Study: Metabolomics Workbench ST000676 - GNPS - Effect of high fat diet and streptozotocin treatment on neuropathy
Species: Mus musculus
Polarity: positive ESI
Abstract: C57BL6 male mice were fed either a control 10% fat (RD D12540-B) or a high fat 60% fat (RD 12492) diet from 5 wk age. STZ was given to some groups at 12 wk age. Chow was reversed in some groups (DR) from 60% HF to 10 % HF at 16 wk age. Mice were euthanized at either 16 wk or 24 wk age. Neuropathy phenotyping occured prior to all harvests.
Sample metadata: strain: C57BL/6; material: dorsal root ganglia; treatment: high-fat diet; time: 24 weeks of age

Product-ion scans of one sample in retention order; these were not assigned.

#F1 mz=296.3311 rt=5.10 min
121.0290 3
149.0229 100
205.0856 18
279.1591 19
296.3309 41

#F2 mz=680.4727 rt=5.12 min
439.2060 2
495.2623 14
551.3203 16
551.3735 1
607.3674 3
607.3928 17
607.4202 1
663.4507 100
680.4821 38

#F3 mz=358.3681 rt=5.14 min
58.0687 1
71.0863 1
86.0980 2
88.1124 1
101.1163 1
247.0416 1
254.2810 7
256.2995 15
256.9647 4
265.0654 1
268.2956 1
272.2934 13
338.3802 5
339.3748 2
340.3822 100
341.0925 21
341.3504 1
341.3680 1

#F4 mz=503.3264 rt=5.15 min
163.1145 4
251.0484 41
301.1350 11
307.1068 38
335.1317 12
363.1660 47
391.2027 69
447.2597 100
447.2837 4
486.3501 7

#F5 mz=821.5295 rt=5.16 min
67.0555 1
293.2394 3
311.2472 1
339.2882 56
385.2757 27
385.2974 2
483.2377 9
638.4797 1
649.5314 13
803.5027 2
803.5313 5
821.5255 100

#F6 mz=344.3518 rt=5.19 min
59.0620 1
88.1137 3
98.9838 9
133.0805 1
153.0729 2
174.9956 4
177.1088 2
215.0246 5
233.0345 4
251.0009 4
251.0458 4
282.3146 15
283.3233 3
284.2958 2
284.3196 2
303.1459 6
309.2454 3
327.0035 10
327.0231 4
327.0785 90
327.1556 1
327.1960 8
327.3087 3
327.3470 10
344.3510 100

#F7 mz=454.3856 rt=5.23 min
300.3206 2
301.1395 4
338.3861 1
350.3694 1
367.3666 1
373.3925 1
383.3620 1
413.2659 100
419.3881 2
437.3966 2
437.4344 3

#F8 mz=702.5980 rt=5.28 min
86.0965 1
124.9989 2
184.0728 100
185.0757 19
312.3206 2
312.3623 72
684.5552 4

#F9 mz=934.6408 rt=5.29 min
312.3586 1
415.1755 4
471.2369 5
527.3007 8
563.2250 3
581.2367 6
583.3578 2
619.2891 3
637.2999 9
639.4186 2
675.3544 6
693.3644 12
731.4128 8
749.4227 22
787.4811 2
805.4940 8
843.5197 1
843.5597 1
861.5529 3
899.5826 1
934.6390 100

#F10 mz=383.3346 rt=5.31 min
81.0693 1
95.0841 1
104.9940 1
114.0942 1
135.1152 1
145.1013 1
183.1121 1
199.1524 1
247.2348 1
299.3069 1
301.0795 1
301.1411 29
323.1769 1
323.2277 1
338.3805 1
342.3645 2
349.3548 1
365.3222 2
365.3762 2
366.3800 2
366.3936 1
383.3304 100

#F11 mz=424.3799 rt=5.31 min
85.0637 1
109.1069 1
113.0593 1
239.1489 1
282.3139 18
298.3079 1
312.3222 2
322.3199 1
323.2284 1
336.3338 1
364.4026 2
366.3752 3
382.3606 5
382.3794 1
389.2016 1
389.3561 2
396.4216 1
406.3748 1
406.4228 5
407.3336 2
407.3837 3
424.3799 100

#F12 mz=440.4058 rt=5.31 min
85.0990 2
88.1135 7
102.0904 2
163.1431 3
180.9777 7
198.9921 3
282.3152 3
283.2576 7
283.2740 4
298.3017 6
300.2923 5
312.3638 2
338.3766 6
340.3045 4
340.3214 2
340.3362 10
382.3735 17
382.4042 9
399.1959 4
405.4164 4
422.4695 4
423.2401 3
423.3040 3
423.3359 3
423.3869 7
423.4091 16
423.4310 4
440.4113 100

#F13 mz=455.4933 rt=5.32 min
59.0678 2
88.1128 31
175.0167 2
177.1377 3
284.2878 7
284.2991 5
284.3228 2
285.2958 4
302.1399 7
312.3596 4
368.3862 94
413.2638 16
414.2700 100
414.3122 2
437.3400 2
437.3813 4
437.4108 2
437.4448 3
437.4890 1
438.3602 6
438.4375 6
455.4983 46

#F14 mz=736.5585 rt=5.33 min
184.0718 13
282.2818 1
283.2811 2
312.3656 9
313.3691 2
337.2611 1
339.2792 2
340.3044 2
358.9900 2
396.3710 2
397.3795 4
424.3769 2
424.4040 1
425.3891 2
425.4157 2
450.2921 2
549.4890 2
551.5064 3
563.0769 1
595.5044 3
621.4798 1
678.5034 53
701.5175 1
701.5979 4
718.5540 6
719.5477 3
719.5802 2
736.5510 100

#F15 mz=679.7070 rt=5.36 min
184.0735 2
312.3615 2
340.3570 100
679.7073 29

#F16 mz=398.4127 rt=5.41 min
59.0621 21
86.0640 1
156.0991 3
282.3157 46
310.3055 3
310.3437 1
312.3599 4
324.3330 2
324.3601 1
335.2627 1
338.3394 10
338.3746 4
340.3589 43
342.3346 4
342.3634 3
345.3550 2
349.3029 2
349.3213 1
353.3585 2
356.3510 70
363.3495 3
366.3653 1
380.3519 48
380.4254 32
381.3315 2
381.3640 10
381.3844 2
398.4145 100

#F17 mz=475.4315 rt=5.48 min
59.0602 1
59.0650 5
71.0903 5
283.3053 1
341.3250 3
341.3448 11
363.1770 3
419.2292 16
440.3889 20
457.4138 7
457.4355 2
457.4521 4
475.4310 100

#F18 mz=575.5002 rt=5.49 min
59.0623 1
133.1032 1
147.1125 2
149.0235 9
150.0290 2
175.1456 1
205.0855 5
205.0960 2
206.0867 4
279.1440 3
279.1611 10
280.1444 1
280.1646 8
296.3302 1
297.3435 3
312.3587 1
558.4484 1
575.5044 100

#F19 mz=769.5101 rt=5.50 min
194.9993 4
312.3587 2
330.2735 1
330.2863 1
332.2657 2
332.2804 3
339.2967 3
415.2786 3
528.4701 5
575.5126 4
626.5207 3
652.4603 9
652.4814 1
711.5380 20
752.5340 4
769.4999 100

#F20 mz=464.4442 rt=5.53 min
57.0739 5
71.0869 6
74.0990 15
85.1026 9
111.0888 3
141.1623 15
149.0234 28
165.0927 14
167.0324 2
167.0429 3
177.0782 3
205.1223 4
252.2693 3
264.2698 33
282.2732 4
289.1819 19
307.1866 9
387.3974 2
408.3608 3
411.3750 4
429.3747 87
431.1012 4
446.4265 3
446.4525 3
447.1220 7
447.3490 88
447.4247 19
464.4506 100

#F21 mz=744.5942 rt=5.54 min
149.0245 13
184.0802 3
264.2683 4
279.1631 5
308.2849 4
308.2992 16
309.2897 4
311.2581 11
312.3589 5
320.2868 6
320.2984 3
321.2900 9
326.3810 27
339.2923 6
354.3725 100
390.3382 26
391.2860 50
391.3310 15
391.3507 7
561.5083 30
564.5416 9
582.5331 10
601.5073 8
603.5352 6
685.4639 8
685.4949 41
726.5450 14
726.5917 41

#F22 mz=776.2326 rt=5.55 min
184.0747 5
223.0698 2
266.9953 3
281.0514 15
297.0948 4
326.3712 2
326.9485 2
340.2858 2
341.0172 12
355.0671 27
371.1052 38
385.3859 4
389.1109 3
429.0984 11
445.1172 18
489.2370 3
503.1060 17
503.1449 3
519.1555 2
591.5167 7
591.5473 5
593.4557 45
717.3926 2
717.4435 27
717.4912 6
741.1832 19
774.0215 3
776.2407 100

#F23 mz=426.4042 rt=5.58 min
59.0625 31
67.0554 1
111.0839 3
225.2194 3
282.3159 20
284.2979 2
298.3100 4
326.3342 10
338.3482 2
340.3563 2
340.3880 3
355.3664 1
367.3580 2
368.3579 14
368.3853 3
368.4057 5
370.3615 5
408.3875 2
408.4039 2
408.4211 2
409.3386 4
409.3643 7
409.4096 51
426.4012 100

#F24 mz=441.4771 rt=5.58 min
57.0765 2
59.0634 5
59.0700 2
88.1133 92
102.1283 16
163.1188 2
296.2998 3
315.1618 4
340.3588 19
354.3693 21
354.3955 2
355.3890 4
368.3495 4
368.3643 1
383.4012 5
423.4189 1
424.3762 7
424.4269 4
441.4758 100

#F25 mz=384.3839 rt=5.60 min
59.0519 4
142.1225 2
280.2990 3
282.3134 11
296.2941 2
296.3279 1
298.3124 5
302.1445 1
326.3446 3
366.3720 13
367.3675 1
384.3837 100

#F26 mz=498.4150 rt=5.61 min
109.1022 3
137.0970 5
147.0813 2
165.0904 61
193.0860 19
211.0982 27
326.3793 4
344.9447 5
372.9742 5
438.3343 4
440.4134 2
449.4038 2
463.3789 100
463.4342 5
466.4240 2
480.5099 2
481.3893 3
481.4529 5
481.5077 1
498.4202 53

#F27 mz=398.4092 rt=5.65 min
59.0631 18
88.1160 2
102.1282 1
296.3340 2
310.3016 2
310.3451 2
312.3213 1
326.3326 2
326.3728 2
340.3639 9
342.3357 3
342.3825 6
363.3236 1
380.2999 5
380.3866 3
380.4224 2
380.4402 1
381.3245 3
381.3753 12
398.4062 100

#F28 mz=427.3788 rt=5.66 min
57.0696 7
59.0632 11
71.0916 3
88.1136 25
97.0998 4
105.0351 5
121.1053 3
139.1102 8
139.1178 4
149.0931 4
151.1510 3
185.1173 100
203.1196 3
203.1355 5
282.3204 11
283.3271 11
297.2371 7
315.2440 3
315.2603 17
326.3757 13
369.3791 5
371.3877 12
383.1880 12
392.3912 6
410.3046 4
410.3559 24
410.4093 24
410.4290 19

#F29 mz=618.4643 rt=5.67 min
88.1126 23
340.3936 1
562.4020 13
616.5131 1
618.4657 100

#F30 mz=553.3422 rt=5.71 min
59.0630 2
127.0806 1
285.2281 2
285.2407 2
298.3489 4
299.3449 2
313.1826 5
313.2714 2
441.2055 4
441.2369 4
495.4995 2
497.2792 100
535.5126 7
553.3435 25

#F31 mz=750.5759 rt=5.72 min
184.0734 46
269.2203 3
298.3486 100
299.3517 62
312.2342 4
323.2574 3
326.3685 3
359.2580 8
609.4913 42
624.5179 12
691.4647 16
692.5139 28
707.4223 4
714.5183 7
732.5250 7

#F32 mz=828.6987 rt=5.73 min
298.3470 100
769.4807 2
772.6414 2
828.7009 60

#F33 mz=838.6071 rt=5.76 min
184.0725 9
577.5150 1
578.5223 4
652.5264 1
653.5432 10
696.4994 2
697.5119 22
780.5540 100

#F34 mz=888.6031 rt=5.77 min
184.0721 9
611.5392 16
628.5449 1
703.5621 2
830.5704 100
871.5691 5

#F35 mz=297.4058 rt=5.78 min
57.0717 1
58.0759 2
98.9760 1
121.0280 6
122.0318 3
149.0231 100
150.0257 82
205.0817 9
206.0870 20
255.1340 2
280.1654 32

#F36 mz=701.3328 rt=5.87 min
184.0724 67
298.3425 10
575.4852 26
575.5101 100
603.5758 11
683.5737 27
684.4707 8

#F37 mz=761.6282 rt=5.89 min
184.0730 25
298.3457 2
299.3524 1
576.5096 3
577.5187 2
620.5339 2
685.5626 1
703.5737 100

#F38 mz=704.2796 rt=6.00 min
86.0966 2
125.0003 3
184.0731 100
185.0762 21
686.5682 5
702.3317 2

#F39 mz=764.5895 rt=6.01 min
184.0728 5
203.1791 2
263.2377 1
269.2268 1
330.2782 2
337.2744 15
361.2747 1
391.2831 1
578.5212 1
579.5264 6
621.5162 1
623.5030 100
706.5392 26

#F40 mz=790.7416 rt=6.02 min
184.0732 3
353.2871 1
369.3524 4
404.3885 2
603.5363 18
604.5388 26
605.5421 100
649.5115 8
732.5571 13

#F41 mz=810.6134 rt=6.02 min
120.9657 5
184.0732 9
207.9982 100
339.2888 5
603.5353 69
625.5189 100
669.4863 6
723.4951 32
807.9451 7

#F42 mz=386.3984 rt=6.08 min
55.0619 1
133.1105 1
245.2321 1
268.3092 1
282.3163 15
284.3287 17
293.1815 1
295.1902 2
296.2021 2
298.3086 1
300.3277 17
322.2097 1
327.0835 1
368.1806 1
368.3545 3
368.3872 34
369.1229 2
369.3513 9
386.3977 100

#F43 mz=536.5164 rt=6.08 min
59.0635 20
145.1001 1
184.0981 1
266.1793 5
281.0367 3
281.0550 1
364.1711 3
501.4619 4
503.1432 3
518.4709 3
534.8179 3
536.5117 100

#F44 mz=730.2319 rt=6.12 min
125.0009 3
184.0733 100
185.0760 11
589.5087 2

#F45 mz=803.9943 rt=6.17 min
146.9793 8
184.0739 56
185.0827 7
313.2853 9
413.2547 47
450.2843 7
599.4891 12
604.5083 10
604.5338 15
618.5323 38
618.5560 47
618.5793 17
621.4827 95
641.6371 6
717.5862 30
732.5587 4
745.4737 100
758.5632 38
781.0735 9
782.5697 22
782.5988 25
783.5555 19
783.5790 46
783.6187 4
784.5738 36
784.6014 13
784.6415 7
803.9969 7

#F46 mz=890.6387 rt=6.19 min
184.0727 10
613.5549 51
705.5821 10
807.5707 2
832.5858 100
873.5848 18
890.6265 32

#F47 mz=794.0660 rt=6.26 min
184.0736 46
185.0793 4
454.2948 1
478.3279 5
599.4805 1
621.4762 15
622.4636 1
622.4854 2
622.5122 2
623.4922 12
624.4974 18
624.5225 3
625.5272 9
745.4850 23
746.4709 6
746.4883 14
758.5801 7
758.5919 11
759.5789 13
780.5329 2
781.5289 11
782.5667 76
782.6207 3
783.5780 100
784.6096 3
794.0646 19

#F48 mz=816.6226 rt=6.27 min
184.0727 13
630.5544 2
631.5549 10
675.5359 1
758.5691 100
816.6153 30

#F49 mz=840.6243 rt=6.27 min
184.0731 6
563.5408 2
581.5505 2
655.5646 10
699.5342 100
760.6345 2
782.5701 54

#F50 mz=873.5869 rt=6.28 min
184.0739 9
261.0326 2
613.5568 100
614.6079 6
649.5323 2
688.6042 4
688.6288 2
688.6486 3
699.5115 1
699.5420 2
739.6448 4
758.5735 53
759.5497 2
782.5845 2
856.5948 2
873.5801 33

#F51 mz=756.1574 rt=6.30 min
146.9858 5
184.0740 100
185.0815 7
264.2537 3
264.2683 3
337.2849 4
341.3022 23
435.2916 4
550.5153 4
558.5778 4
570.6995 4
572.4863 5
573.4906 8
576.5680 4
576.6036 5
615.5272 20
615.5526 6
627.5148 28
627.5460 75
627.5892 4
694.5043 3
697.4757 3
732.5701 13
738.6269 42
739.5443 4
754.5496 13
